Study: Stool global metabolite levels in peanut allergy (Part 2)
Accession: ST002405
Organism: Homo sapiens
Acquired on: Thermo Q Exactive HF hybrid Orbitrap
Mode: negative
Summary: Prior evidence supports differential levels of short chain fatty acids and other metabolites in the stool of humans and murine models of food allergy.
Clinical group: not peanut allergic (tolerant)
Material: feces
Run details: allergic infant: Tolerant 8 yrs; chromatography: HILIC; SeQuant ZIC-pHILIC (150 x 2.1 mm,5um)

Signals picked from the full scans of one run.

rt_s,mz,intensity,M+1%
359,235.9992,4.5e4,-
359,114.9354,4.4e4,-
359,198.0402,3.9e4,-
361,318.1668,2.0e5,-
361,93.0335,2.0e5,-
361,143.1070,1.7e5,-
361,134.0464,9.5e4,-
361,130.0865,9.4e4,-
361,347.1134,9.4e4,-
361,208.5771,7.1e4,-
361,132.0660,4.1e4,-
361,192.5765,4.0e4,-
362,157.0138,1.3e5,-
362,104.0167,1.0e5,-
362,87.0077,9.5e4,-
362,128.0346,4.7e4,-
363,136.0191,1.1e5,-
363,172.0610,8.4e4,-
363,105.0546,8.1e4,-
363,122.0240,6.5e4,-
363,181.0169,4.5e4,-
363,112.0397,4.3e4,-
363,216.0213,4.2e4,-
365,73.0394,1.7e5,-
366,151.9839,2.0e5,-
366,199.0608,1.6e5,-
366,206.0454,9.8e4,-
366,113.0236,8.8e4,-
366,106.0401,6.8e4,-
366,88.0394,6.3e4,-
366,368.0829,4.6e4,-
366,218.0126,4.3e4,-
367,131.0705,2.1e5,-
367,275.0771,1.1e5,-
367,106.0403,9.3e4,-
367,236.0923,5.6e4,-
367,173.0454,4.7e4,-
367,95.9791,4.6e4,-
369,166.0536,1.9e5,-
369,201.0876,1.7e5,12
369,207.0492,1.4e5,-
369,105.0548,1.2e5,-
369,373.1766,6.4e4,-
369,129.0550,5.7e4,-
369,135.0444,5.4e4,-
369,104.0162,5.4e4,-
369,186.0647,4.6e4,-
369,219.0505,4.1e4,-
370,254.0667,1.5e5,-
370,105.0007,7.4e4,-
370,249.0912,7.4e4,-
370,406.1979,6.9e4,-
370,322.1404,6.7e4,-
370,211.0469,5.2e4,-
370,281.1254,5.0e4,-
370,242.0671,4.4e4,-
370,92.0207,4.2e4,-
370,269.0503,4.0e4,-
371,243.0507,9.1e4,-
371,263.0770,5.8e4,-
371,95.9792,5.4e4,-
371,116.0168,5.4e4,-
371,200.0563,5.0e4,-
371,145.0497,4.2e4,-
373,311.1360,1.3e5,-
373,185.6028,7.8e4,-
373,116.0710,7.4e4,-
373,175.0241,7.3e4,-
373,185.0214,6.5e4,-
373,113.0347,5.3e4,-
373,379.1176,4.0e4,-
375,110.9749,1.7e5,-
375,113.0599,1.2e5,-
375,114.0552,1.0e5,-
375,103.9980,4.9e4,-
375,145.0133,4.5e4,-
375,196.0608,4.3e4,-
375,217.1077,3.9e4,-
376,112.9844,1.9e5,-
376,155.0013,1.8e5,-
376,315.0654,1.0e5,-
376,115.0756,9.8e4,-
376,88.0393,8.3e4,-
376,124.0062,5.0e4,-
376,349.0773,4.5e4,-
376,245.1393,4.2e4,-
376,136.0810,4.1e4,-
378,252.0200,2.6e5,-
378,195.0326,1.9e5,-
378,72.8804,1.5e5,-
378,73.0056,1.4e5,-
378,144.9745,1.3e5,-
378,72.8920,6.2e4,-
378,257.1393,4.7e4,-
378,73.0529,4.6e4,-
378,241.0712,4.4e4,-
378,131.0342,4.1e4,-
379,210.0879,1.7e5,10
379,101.0236,6.3e4,-
379,230.5899,5.9e4,-
379,110.9741,5.8e4,-
379,429.2349,5.5e4,-
380,155.0455,1.6e5,-
380,143.1068,1.5e5,-
380,165.0552,1.4e5,-
380,221.0666,1.2e5,-
380,359.1934,7.8e4,-
380,130.0499,5.8e4,-
380,183.0405,5.6e4,-
380,77.9458,4.1e4,-
382,288.1564,2.8e5,-
382,381.1334,2.5e5,-
382,281.0988,2.4e5,-
382,221.0924,2.2e5,-
382,110.9571,2.1e5,-
382,315.1672,1.7e5,-
382,227.1283,1.7e5,-
382,202.9964,1.5e5,-
382,287.0772,1.5e5,-
382,189.0588,1.3e5,-
382,230.0889,1.1e5,-
382,205.0711,1.0e5,-
382,163.0607,1.0e5,-
382,251.1032,9.9e4,-
382,187.0609,9.5e4,-
382,280.0280,8.2e4,-
382,218.1604,7.5e4,-
382,159.0291,7.4e4,-
382,131.0706,6.8e4,-
382,101.0230,6.2e4,-
382,247.0816,5.8e4,-
382,76.9689,4.5e4,-
382,96.2322,4.2e4,-
383,233.0661,2.3e5,-
383,142.0503,2.0e5,-
383,437.2135,1.8e5,-
383,345.1777,1.8e5,-
383,211.0720,1.5e5,-
383,371.2660,1.3e5,-
383,74.0431,1.2e5,-
383,121.0284,1.2e5,-
383,259.1491,1.1e5,-
383,110.9563,1.1e5,-
383,407.1668,1.1e5,-
383,226.0827,9.9e4,-
383,197.0562,9.7e4,-
383,252.5219,9.7e4,-
383,244.0282,7.6e4,-
383,144.0656,7.2e4,-
383,354.1782,6.6e4,-
383,436.2303,5.8e4,-
383,376.1538,5.6e4,-
384,221.0661,1.5e5,-
384,393.1882,8.1e4,-
384,98.0235,5.2e4,-
386,229.0977,1.7e5,-
386,202.1078,1.5e5,-
386,88.0475,1.3e5,-
386,124.0066,8.9e4,-
386,88.0392,8.4e4,-
386,129.0185,7.0e4,-
386,215.1030,6.3e4,-
386,207.0869,6.1e4,-
386,141.0541,6.1e4,-
386,133.0497,6.0e4,-
386,107.8863,5.3e4,-
386,333.0976,5.1e4,-
386,164.0305,4.6e4,-
386,125.0417,4.6e4,-
388,112.9847,2.2e5,-
388,115.0755,9.8e4,-
388,87.0296,8.6e4,-
388,141.0550,8.3e4,-
388,143.0706,6.7e4,-
388,243.0807,6.3e4,-
388,198.0763,5.7e4,-
388,230.0665,5.3e4,-
388,247.0390,5.3e4,-
388,235.0719,4.9e4,-
388,382.1373,4.6e4,-
388,125.0001,4.6e4,-
388,106.0401,4.1e4,-
388,289.1655,4.0e4,-
388,117.0183,4.0e4,-
389,235.0819,1.4e5,-
389,191.0552,1.0e5,-
389,282.0621,9.1e4,-
389,156.0659,8.8e4,-
389,165.0413,7.7e4,-
389,273.1707,6.6e4,-
389,302.0645,6.4e4,-
389,127.0390,6.1e4,-
389,184.0431,5.8e4,-
389,282.1103,5.5e4,-
389,135.0443,5.2e4,-
389,347.1460,5.2e4,-
389,156.0296,4.9e4,-
389,183.0354,4.6e4,-
389,386.2043,4.5e4,-
390,208.0611,1.1e5,-
390,215.1286,1.1e5,-
390,173.0448,1.0e5,-
390,244.0825,6.8e4,-
390,213.1238,6.5e4,-
390,150.0555,6.0e4,-
390,271.0822,5.9e4,-
390,113.0234,5.4e4,-
390,71.0129,5.0e4,-
390,367.2127,4.9e4,-
390,102.0632,4.4e4,-
390,169.0500,4.4e4,-
390,347.1247,4.4e4,-
390,225.1130,4.2e4,-
390,206.0461,4.1e4,-
390,231.0871,4.0e4,-
391,274.1410,1.9e5,-
391,197.0450,9.8e4,-
391,253.1305,8.6e4,-
391,163.0065,8.5e4,-
391,105.0549,5.7e4,-
391,381.1891,5.6e4,-
391,378.1669,4.8e4,-
391,232.1185,4.7e4,-
393,130.0866,1.1e5,-
393,107.0597,6.6e4,-
393,95.9792,4.7e4,-
394,251.0784,2.2e5,-
394,84.9501,1.4e5,-
394,217.0713,5.8e4,-
394,171.5871,5.4e4,-
394,135.0446,5.1e4,-
394,143.0342,5.0e4,-
394,98.0238,4.3e4,-
395,186.0768,1.5e5,-
395,262.0832,6.2e4,-
395,171.0517,5.9e4,-
395,240.0874,5.6e4,-
395,96.9688,5.2e4,-
395,152.0428,5.1e4,-
395,93.0000,4.7e4,-
397,87.0297,6.4e4,-
397,240.5839,6.3e4,-
397,113.0236,4.6e4,-
397,167.0344,4.2e4,-
397,266.1035,3.9e4,-
399,111.0439,4.1e4,-
400,133.0499,1.7e5,-
400,109.0286,9.9e4,-
400,93.0004,9.1e4,-
400,210.1256,8.8e4,-
400,191.0559,8.7e4,-
400,141.0551,8.0e4,-
400,139.0396,7.6e4,-
400,143.0708,5.2e4,-
400,95.9791,4.5e4,-
400,112.0506,4.0e4,-
401,147.0657,2.1e5,-
401,544.1760,1.9e5,36
401,169.0612,1.9e5,9
401,106.0416,1.7e5,-
401,238.0719,1.5e5,15
401,207.5199,1.5e5,-
401,142.0504,1.5e5,-
401,159.0294,1.5e5,-
401,191.0193,1.1e5,-
401,130.0867,8.6e4,-
401,175.0607,7.5e4,-
401,235.0758,5.1e4,-
401,223.0644,4.3e4,-
401,173.0213,4.1e4,-
401,165.9784,4.0e4,-
403,117.0549,2.8e5,-
403,238.0831,2.2e5,14
403,236.0562,6.9e4,-
403,108.0209,6.6e4,-
403,111.0444,5.5e4,-
403,167.0345,5.3e4,-
403,262.0388,4.3e4,-
403,181.0617,4.1e4,-
403,271.1551,4.0e4,-
404,195.0771,9.4e4,-
404,174.0402,4.9e4,-
404,182.0453,4.3e4,-
404,92.0206,4.0e4,-
405,103.0390,8.3e4,-
405,114.0552,7.8e4,-
405,410.0876,6.6e4,-
405,135.0444,5.5e4,-
405,263.0230,4.6e4,-
405,94.9627,3.9e4,-
405,160.0400,3.9e4,-
407,165.0665,1.1e5,-
407,177.0401,4.0e4,-
407,200.0016,4.0e4,-
409,245.0929,1.1e5,-
409,145.0500,1.1e5,-
409,157.0866,6.0e4,-
409,209.0562,5.6e4,-
409,230.0252,5.4e4,-
409,186.0482,5.2e4,-
410,103.0392,1.0e5,-
410,155.0014,4.9e4,-
410,76.9689,4.8e4,-
410,159.0772,4.6e4,-
411,137.0238,2.1e5,-
411,115.0447,4.7e4,-
411,348.1312,4.4e4,-
411,281.1141,4.3e4,-
411,123.9014,4.1e4,-
413,164.0348,2.6e5,-
413,206.0490,8.2e4,-
413,273.1455,3.9e4,-
414,216.0874,1.4e5,-
414,173.0451,1.3e5,-
414,150.0225,9.2e4,-
414,301.1524,7.6e4,-
414,199.0720,7.0e4,-
414,173.0925,7.0e4,-
414,188.1119,5.8e4,-
414,203.0557,5.8e4,-
414,268.0941,5.3e4,-
414,194.9469,4.0e4,-
416,142.0867,2.0e5,-
416,265.0928,1.6e5,-
416,116.0709,1.5e5,-
416,324.0228,1.1e5,18
416,115.0756,1.0e5,-
416,184.0725,9.2e4,-
416,139.0797,7.4e4,-
416,439.0661,4.3e4,-
416,182.0458,4.1e4,-
416,157.0502,3.9e4,-
417,306.0581,2.4e5,12
417,144.9748,2.1e5,-
417,304.1513,1.8e5,-
417,270.5765,1.3e5,-
417,191.0920,1.1e5,-
417,204.9808,1.0e5,-
417,177.0764,8.5e4,-
417,383.1211,7.2e4,-
417,88.0394,7.0e4,-
417,218.0667,6.6e4,-
417,164.1085,5.6e4,-
417,187.0611,4.3e4,-
417,234.0981,4.1e4,-
417,189.0765,4.0e4,-
419,344.1825,2.3e5,-
419,154.0504,1.7e5,-
419,216.0510,1.4e5,-
419,184.0721,9.0e4,-
419,349.1614,5.7e4,-
419,179.0344,5.6e4,-
419,201.1129,5.2e4,-
419,91.0389,4.7e4,-
419,103.9981,3.9e4,-
420,92.0205,5.2e4,-
420,223.0334,4.7e4,-
420,87.0295,4.2e4,-
421,163.0244,2.4e5,-
421,222.0768,1.2e5,-
421,214.0718,9.5e4,-
421,245.0779,7.3e4,-
421,156.0773,6.6e4,-
421,299.1136,5.1e4,-
423,73.0173,7.6e4,-
423,542.1604,6.7e4,38
423,179.0431,6.0e4,-
423,292.1401,5.7e4,-
423,85.0285,5.5e4,-
423,179.0458,5.0e4,-
423,176.0382,4.9e4,-
423,144.0297,4.6e4,-
423,276.1023,4.5e4,-
424,166.0537,2.5e5,-
424,96.9689,7.1e4,-
424,149.0813,5.2e4,-
424,136.0337,4.1e4,-
426,212.0560,8.6e4,-
426,178.5949,6.3e4,-
426,73.0394,6.1e4,-
426,147.0446,4.0e4,-
427,151.0053,1.3e5,-
427,80.0106,7.0e4,-
427,171.0295,5.4e4,-
428,128.0345,1.0e5,-
428,171.5873,8.4e4,25
428,133.0500,6.7e4,-
428,185.0925,6.0e4,-
428,101.0231,5.7e4,-
428,190.0716,4.5e4,-
428,293.0879,4.1e4,-
429,235.0821,1.7e5,16
429,193.0349,1.1e5,-
429,165.0385,8.8e4,-
429,275.0773,7.3e4,-
429,204.1067,6.0e4,-
429,122.0318,5.0e4,-
429,74.9896,5.0e4,-
429,114.9354,3.9e4,-
431,253.0829,2.0e5,-
